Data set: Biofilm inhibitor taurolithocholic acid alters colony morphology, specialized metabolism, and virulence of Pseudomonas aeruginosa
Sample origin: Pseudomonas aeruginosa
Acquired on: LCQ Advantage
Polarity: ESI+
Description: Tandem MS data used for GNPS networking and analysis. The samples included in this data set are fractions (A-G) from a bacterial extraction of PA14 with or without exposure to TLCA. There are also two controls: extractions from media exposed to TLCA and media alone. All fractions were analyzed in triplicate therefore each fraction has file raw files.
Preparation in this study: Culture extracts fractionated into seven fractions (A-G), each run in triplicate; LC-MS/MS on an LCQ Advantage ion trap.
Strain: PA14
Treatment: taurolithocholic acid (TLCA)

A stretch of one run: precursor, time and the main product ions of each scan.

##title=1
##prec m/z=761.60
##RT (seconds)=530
mz  int
344.68  0.243
366.04  0.126
383.07  0.144
570.33  0.096
612.68  0.781
639.09  0.394
646.15  0.077
655.34  1.000
664.23  0.462
716.55  0.376
725.34  0.055
743.45  0.244
END

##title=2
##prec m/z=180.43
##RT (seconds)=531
mz  int
88.66  0.064
104.60  0.281
106.93  0.232
121.58  0.082
122.88  0.169
134.90  0.382
136.76  0.049
139.07  0.086
148.79  0.365
150.91  0.235
161.96  0.234
162.89  1.000
165.96  0.075
166.76  0.222
180.80  0.275
END

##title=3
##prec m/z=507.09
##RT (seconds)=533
mz  int
226.93  0.043
244.75  0.243
263.07  0.114
310.02  0.153
327.87  0.142
346.96  0.059
363.78  0.046
392.04  1.000
397.94  0.097
407.01  0.089
433.24  0.086
442.99  0.399
478.59  0.048
489.03  0.179
END

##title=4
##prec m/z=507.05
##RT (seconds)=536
mz  int
181.24  0.055
244.88  0.249
255.11  0.045
262.76  0.120
309.99  0.252
310.95  0.070
327.99  0.071
364.04  0.041
374.72  0.045
392.01  1.000
397.79  0.073
406.74  0.066
439.06  0.128
443.02  0.372
456.61  0.067
469.22  0.059
475.18  0.059
489.08  0.293
490.25  0.041
END

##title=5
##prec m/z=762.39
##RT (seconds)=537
mz  int
273.59  0.141
275.50  0.085
298.50  0.098
300.38  0.161
385.96  0.124
491.76  0.170
494.73  0.236
495.86  0.069
497.87  0.109
501.89  0.107
535.67  0.070
554.13  0.410
607.71  0.566
617.59  0.135
628.23  0.501
646.32  0.072
657.07  0.352
671.71  0.054
681.04  0.127
699.28  1.000
732.77  0.361
743.99  0.438
END

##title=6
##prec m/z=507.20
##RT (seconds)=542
mz  int
196.63  0.047
244.90  0.204
254.86  0.077
263.01  0.078
281.61  0.040
310.02  0.088
326.14  0.062
327.97  0.166
346.32  0.052
350.97  0.042
374.04  0.093
392.00  1.000
393.05  0.061
398.16  0.139
407.05  0.094
443.08  0.172
483.42  0.109
489.11  0.420
END

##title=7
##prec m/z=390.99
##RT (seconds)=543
mz  int
111.52  0.051
149.07  1.000
166.01  0.046
166.74  0.274
235.08  0.047
239.31  0.065
245.21  0.068
260.49  0.180
278.52  0.366
315.18  0.061
317.99  0.084
327.81  0.045
339.15  0.131
344.68  0.140
347.43  0.044
373.11  0.065
END

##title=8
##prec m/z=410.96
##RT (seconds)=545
mz  int
168.84  0.057
178.42  0.182
196.77  0.919
214.88  0.814
224.83  0.067
294.06  0.110
295.92  0.094
296.66  0.069
297.96  0.660
323.83  0.158
338.37  0.118
346.82  0.159
361.70  0.192
363.85  0.617
364.95  1.000
371.42  0.320
373.93  0.111
379.50  0.296
380.50  0.226
393.03  0.227
397.21  0.071
400.07  0.385
402.89  0.329
END

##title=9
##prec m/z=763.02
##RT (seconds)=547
mz  int
273.97  0.048
312.38  0.055
359.51  0.064
374.70  0.071
391.12  0.040
424.36  0.054
456.02  0.066
522.53  0.159
525.01  0.299
548.37  0.134
645.14  0.060
656.89  0.091
699.19  1.000
722.22  0.061
END

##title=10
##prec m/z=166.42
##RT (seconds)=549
mz  int
104.88  0.287
120.34  0.106
130.73  0.052
131.63  0.099
132.70  0.066
134.68  0.392
148.76  0.246
151.62  0.151
152.59  1.000
166.70  0.126
END

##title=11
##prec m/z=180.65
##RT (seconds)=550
mz  int
89.03  0.065
90.79  0.056
105.01  0.156
122.87  0.404
133.71  0.240
148.75  0.288
162.14  0.085
162.82  1.000
166.39  0.101
168.77  0.103
180.73  0.055
END

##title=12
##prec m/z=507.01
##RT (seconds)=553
mz  int
180.98  0.066
244.83  0.308
254.95  0.111
263.21  0.075
266.86  0.047
282.61  0.045
310.07  0.109
327.95  0.152
392.03  1.000
404.59  0.136
425.76  0.068
443.03  0.213
476.18  0.067
488.26  0.064
489.08  0.184
END

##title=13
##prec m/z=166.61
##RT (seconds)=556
mz  int
104.71  0.170
119.97  0.103
125.00  0.043
130.90  0.055
133.63  0.076
134.71  0.474
138.67  0.055
147.94  0.047
148.91  0.069
149.98  0.056
152.67  1.000
166.89  0.057
END

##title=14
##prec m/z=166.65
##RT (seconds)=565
mz  int
94.86  0.054
106.89  0.117
119.86  0.118
134.71  0.263
147.65  0.050
148.76  0.153
151.75  0.102
152.57  1.000
166.55  0.070
END

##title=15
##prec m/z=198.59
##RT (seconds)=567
mz  int
84.88  0.164
86.43  0.217
113.69  0.115
123.14  0.047
133.44  0.066
150.79  0.217
152.15  0.071
162.63  0.137
165.64  0.094
166.63  0.375
179.41  0.295
180.95  1.000
182.96  0.167
183.60  0.100
184.53  0.931
198.56  0.220
END

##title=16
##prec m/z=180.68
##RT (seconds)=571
mz  int
98.04  0.086
105.02  0.125
105.80  0.094
116.16  0.046
122.84  0.576
134.84  0.057
145.29  0.088
148.66  0.344
152.98  0.130
162.71  1.000
164.12  0.114
166.45  0.136
END

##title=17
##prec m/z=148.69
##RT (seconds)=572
mz  int
72.76  0.052
101.63  0.046
102.44  0.072
116.15  0.289
116.75  1.000
130.81  0.241
134.54  0.843
136.67  0.062
148.63  0.156
END

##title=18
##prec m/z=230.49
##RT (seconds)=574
mz  int
156.89  0.120
167.28  0.105
169.76  0.242
192.33  0.121
194.96  0.046
201.78  0.215
212.70  0.789
215.63  1.000
END

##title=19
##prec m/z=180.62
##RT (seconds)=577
mz  int
82.43  0.066
94.95  0.114
104.68  0.066
105.99  0.117
116.97  0.059
121.01  0.095
122.87  0.408
124.01  0.106
148.69  0.120
152.03  0.062
162.56  1.000
166.69  0.477
180.66  0.271
END

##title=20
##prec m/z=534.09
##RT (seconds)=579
mz  int
203.03  0.222
210.61  0.148
213.17  0.415
228.53  0.077
230.18  0.107
270.03  0.168
301.19  0.066
326.11  1.000
340.83  0.357
388.94  0.135
389.95  0.042
414.59  0.071
417.80  0.049
418.59  0.060
421.94  0.197
443.10  0.068
454.95  0.136
487.70  0.892
501.30  0.320
502.83  0.422
516.86  0.426
END

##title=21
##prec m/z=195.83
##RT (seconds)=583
mz  int
88.95  0.074
126.71  0.060
132.49  0.222
146.78  0.101
162.90  0.240
163.76  1.000
178.97  0.187
180.45  0.054
181.52  0.490
END

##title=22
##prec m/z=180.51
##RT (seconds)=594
mz  int
122.99  0.161
124.65  0.142
137.05  0.047
161.75  0.071
162.78  1.000
165.26  0.136
END

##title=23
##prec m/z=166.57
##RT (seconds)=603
mz  int
104.89  0.088
125.62  0.083
130.73  0.042
134.74  0.191
148.68  0.519
151.66  0.066
152.56  1.000
166.64  0.220
END

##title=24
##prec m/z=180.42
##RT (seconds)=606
mz  int
73.57  0.121
97.02  0.150
107.42  0.070
120.07  0.109
123.27  0.053
136.85  0.092
138.83  0.106
146.10  0.192
152.60  0.108
161.89  0.244
162.84  1.000
166.68  0.144
180.07  0.074
END

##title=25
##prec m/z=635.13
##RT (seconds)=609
mz  int
313.96  0.497
418.84  0.086
427.05  0.409
516.22  0.066
599.06  0.052
617.17  1.000
END

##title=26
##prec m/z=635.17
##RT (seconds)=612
mz  int
296.00  0.047
313.94  0.406
418.89  0.042
427.05  0.285
487.92  0.078
599.26  0.116
617.15  1.000
END

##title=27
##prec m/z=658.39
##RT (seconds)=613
mz  int
336.13  0.053
349.16  0.051
408.33  0.123
422.95  0.058
481.09  0.075
528.21  0.085
535.65  0.048
538.07  0.057
539.10  0.069
556.26  0.799
557.32  1.000
558.21  0.101
564.17  0.067
595.39  0.439
596.25  0.388
600.81  0.068
613.11  0.253
614.20  0.324
622.35  0.059
639.30  0.519
640.34  0.391
658.34  0.102
END

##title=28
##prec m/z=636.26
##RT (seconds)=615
mz  int
296.20  0.069
314.08  0.269
315.10  0.165
420.05  0.063
427.33  0.165
428.13  0.132
488.83  0.045
618.11  1.000
END

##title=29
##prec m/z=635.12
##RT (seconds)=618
mz  int
296.05  0.089
313.97  0.430
418.90  0.071
427.02  0.252
487.94  0.048
599.09  0.112
617.14  1.000
END

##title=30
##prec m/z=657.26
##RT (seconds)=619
mz  int
556.30  1.000
595.34  0.287
613.32  0.158
639.29  0.414
END

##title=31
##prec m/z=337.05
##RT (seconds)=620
mz  int
259.04  0.046
263.73  0.085
266.01  0.083
279.16  0.102
281.44  0.099
286.74  0.177
292.42  0.141
295.18  0.141
301.47  0.055
302.20  0.177
306.19  1.000
307.59  0.052
313.63  0.103
314.99  0.669
315.65  0.325
317.55  0.053
321.62  0.243
323.52  0.088
328.22  0.086
330.65  0.073
336.65  0.045
END

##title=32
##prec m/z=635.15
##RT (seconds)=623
mz  int
296.00  0.083
313.99  0.465
390.95  0.049
418.91  0.067
427.08  0.239
487.94  0.059
598.95  0.062
617.15  1.000
END

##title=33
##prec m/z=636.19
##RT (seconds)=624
mz  int
313.91  0.308
418.80  0.092
419.98  0.059
426.97  0.138
428.15  0.042
589.16  0.047
617.12  1.000
618.16  0.391
END

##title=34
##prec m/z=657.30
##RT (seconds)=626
mz  int
538.23  0.046
556.26  1.000
595.33  0.324
613.36  0.198
639.29  0.439
657.41  0.041
END

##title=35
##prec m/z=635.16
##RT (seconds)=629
mz  int
295.98  0.086
314.02  0.465
418.82  0.056
427.05  0.312
487.95  0.086
599.00  0.088
617.13  1.000
END

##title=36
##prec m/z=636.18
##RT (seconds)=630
mz  int
194.51  0.076
217.00  0.050
296.01  0.099
314.07  0.398
314.93  0.043
409.11  0.097
418.96  0.103
419.92  0.079
427.02  0.264
428.01  0.133
537.09  0.062
599.08  0.119
600.15  0.048
617.12  1.000
618.13  0.607
END

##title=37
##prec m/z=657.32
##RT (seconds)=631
mz  int
538.25  0.046
556.26  1.000
595.32  0.269
613.35  0.196
639.30  0.407
657.33  0.042
END

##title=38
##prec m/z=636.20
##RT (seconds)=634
mz  int
194.72  0.046
296.85  0.077
313.88  0.371
314.98  0.155
420.02  0.054
426.92  0.150
427.99  0.113
437.47  0.049
488.36  0.132
495.65  0.042
590.18  0.056
617.08  0.989
618.19  1.000
END

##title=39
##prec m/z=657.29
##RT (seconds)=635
mz  int
556.26  1.000
595.32  0.364
613.32  0.169
639.29  0.363
657.17  0.041
END

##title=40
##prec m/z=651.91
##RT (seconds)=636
mz  int
214.78  0.065
257.81  0.132
275.37  0.098
283.64  0.102
329.99  0.086
348.03  0.348
379.22  0.282
439.94  0.123
443.14  0.195
460.04  0.078
460.82  0.104
462.10  0.218
474.55  0.109
502.70  0.060
505.26  0.208
536.49  0.105
541.20  0.048
555.70  0.085
569.22  0.147
576.70  0.144
581.86  0.082
590.16  0.286
606.17  0.145
608.49  0.112
628.69  0.112
629.39  1.000
630.36  0.063
633.25  0.171
END

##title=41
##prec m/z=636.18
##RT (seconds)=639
mz  int
210.84  0.043
216.70  0.055
296.09  0.092
314.00  0.307
314.87  0.046
419.17  0.075
419.91  0.047
427.16  0.265
428.24  0.041
487.82  0.050
599.14  0.049
599.93  0.094
613.12  0.041
617.13  1.000
618.16  0.220
END

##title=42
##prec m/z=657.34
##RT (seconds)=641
mz  int
459.22  0.047
538.22  0.063
556.27  1.000
595.33  0.346
613.29  0.177
639.28  0.401
END

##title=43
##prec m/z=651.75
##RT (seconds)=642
mz  int
278.93  0.110
284.66  0.082
311.22  0.099
312.85  0.081
347.72  0.088
348.95  0.252
351.21  0.324
369.95  0.136
376.92  0.224
416.59  0.196
443.04  0.120
469.95  0.090
485.21  0.206
539.17  0.123
550.19  0.190
554.15  0.109
569.95  0.181
571.73  0.098
578.26  0.114
583.21  0.077
587.05  0.184
601.03  0.142
607.28  0.486
608.08  0.233
624.01  0.159
624.84  1.000
629.38  0.613
642.18  0.274
END

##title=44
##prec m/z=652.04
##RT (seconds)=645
mz  int
278.77  0.607
292.52  0.261
314.79  0.219
329.89  0.294
347.45  0.062
415.95  0.074
441.61  0.061
443.30  0.169
459.11  0.111
474.33  0.283
475.00  0.074
477.27  1.000
506.34  0.044
536.16  0.229
536.94  0.141
537.88  0.134
547.80  0.337
554.11  0.103
567.23  0.134
568.52  0.397
583.32  0.167
589.31  0.304
590.23  0.139
610.25  0.255
629.58  0.920
630.68  0.448
633.07  0.227
650.29  0.269
END

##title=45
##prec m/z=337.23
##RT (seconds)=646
mz  int
259.21  0.108
263.57  0.044
266.26  0.083
275.32  0.049
286.81  0.130
292.10  0.052
294.89  0.088
300.66  0.076
301.96  0.101
306.18  0.513
307.57  0.062
312.79  0.043
314.17  0.084
315.23  1.000
321.47  0.113
330.28  0.106
END

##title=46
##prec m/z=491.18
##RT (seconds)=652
mz  int
182.92  0.149
199.07  0.068
210.68  0.074
216.88  0.182
226.97  0.206
228.90  0.301
244.88  0.625
246.70  0.081
276.82  0.050
325.95  0.156
343.37  0.055
344.01  1.000
346.01  0.227
356.03  0.166
374.00  0.875
392.07  0.367
445.02  0.090
469.01  0.082
473.02  0.153
END

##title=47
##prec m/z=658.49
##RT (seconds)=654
mz  int
460.10  0.041
539.19  0.059
556.29  0.374
557.28  1.000
558.27  0.055
595.24  0.046
596.32  0.333
597.29  0.060
613.25  0.062
614.28  0.129
639.34  0.122
640.24  0.375
641.38  0.042
END

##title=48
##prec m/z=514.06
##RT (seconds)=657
mz  int
228.98  1.000
285.73  0.159
327.96  0.174
354.13  0.073
405.92  0.052
413.82  0.122
459.48  0.087
489.11  0.083
495.21  0.079
END

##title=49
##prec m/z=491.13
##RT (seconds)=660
mz  int
182.92  0.068
216.74  0.088
226.88  0.241
228.89  0.494
244.12  0.120
244.92  0.617
246.93  0.080
277.01  0.091
325.87  0.051
343.96  1.000
359.12  0.040
374.03  0.773
377.95  0.046
378.88  0.053
391.78  0.079
407.36  0.055
443.77  0.043
445.03  0.062
469.06  0.043
473.19  0.054
END

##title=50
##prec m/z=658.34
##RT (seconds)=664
mz  int
362.06  0.045
449.30  0.066
556.31  1.000
557.29  0.693
595.40  0.189
596.39  0.212
613.42  0.136
614.49  0.158
639.30  0.365
640.35  0.188
END

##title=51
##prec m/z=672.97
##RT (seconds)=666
mz  int
464.96  0.042
518.96  0.092
521.50  0.050
553.27  0.042
572.05  0.179
611.29  0.225
629.27  1.000
651.25  0.414
655.30  0.144
END
